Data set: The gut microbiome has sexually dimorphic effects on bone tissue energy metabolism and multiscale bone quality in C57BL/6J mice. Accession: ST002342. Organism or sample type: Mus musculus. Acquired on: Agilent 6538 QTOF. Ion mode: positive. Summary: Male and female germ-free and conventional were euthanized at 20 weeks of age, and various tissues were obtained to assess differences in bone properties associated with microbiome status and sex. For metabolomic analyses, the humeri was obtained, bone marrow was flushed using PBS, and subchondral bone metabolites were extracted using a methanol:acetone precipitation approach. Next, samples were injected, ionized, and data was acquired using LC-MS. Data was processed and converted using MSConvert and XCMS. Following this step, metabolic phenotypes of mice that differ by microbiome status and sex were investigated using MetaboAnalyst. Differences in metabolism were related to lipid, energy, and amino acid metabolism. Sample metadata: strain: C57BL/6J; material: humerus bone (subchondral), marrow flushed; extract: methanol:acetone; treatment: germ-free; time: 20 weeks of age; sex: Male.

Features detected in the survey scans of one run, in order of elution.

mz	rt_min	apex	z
297.164	13.96	1.0e3	-
561.807	13.99	2.7e3	-
669.365	13.99	2.3e3	-
231.900	13.99	1.9e3	-
118.907	13.99	1.3e3	-
669.572	14.01	1.8e3	-
124.152	14.01	1.5e3	-
102.937	14.01	1.2e3	-
1243.961	14.01	9.7e2	-
669.770	14.03	2.3e3	-
158.959	14.03	1.3e3	-
104.104	14.03	1.2e3	-
126.124	14.06	2.2e3	-
120.964	14.08	2.8e3	-
300.910	14.08	7.6e2	-
137.962	14.10	2.7e3	-
148.906	14.10	7.6e2	-
569.143	14.12	2.2e3	-
102.053	14.12	9.8e2	-
569.309	14.15	2.6e3	-
285.276	14.15	2.1e3	-
220.932	14.15	1.5e3	-
568.977	14.15	1.4e3	-
217.097	14.17	4.7e3	-
142.970	14.19	2.4e3	-
116.928	14.19	1.1e3	-
1243.953	14.19	1.0e3	-
324.886	14.19	7.8e2	-
1521.945	14.21	8.6e2	-
138.994	14.24	1.7e3	-
576.309	14.26	1.2e3	-
576.651	14.28	3.2e3	-
218.915	14.28	1.4e3	-
128.948	14.28	1.3e3	-
132.899	14.28	1.2e3	-
161.981	14.28	1.1e3	-
686.188	14.31	1.7e3	-
139.002	14.31	1.3e3	-
576.476	14.33	2.1e3	-
245.095	14.33	1.4e3	-
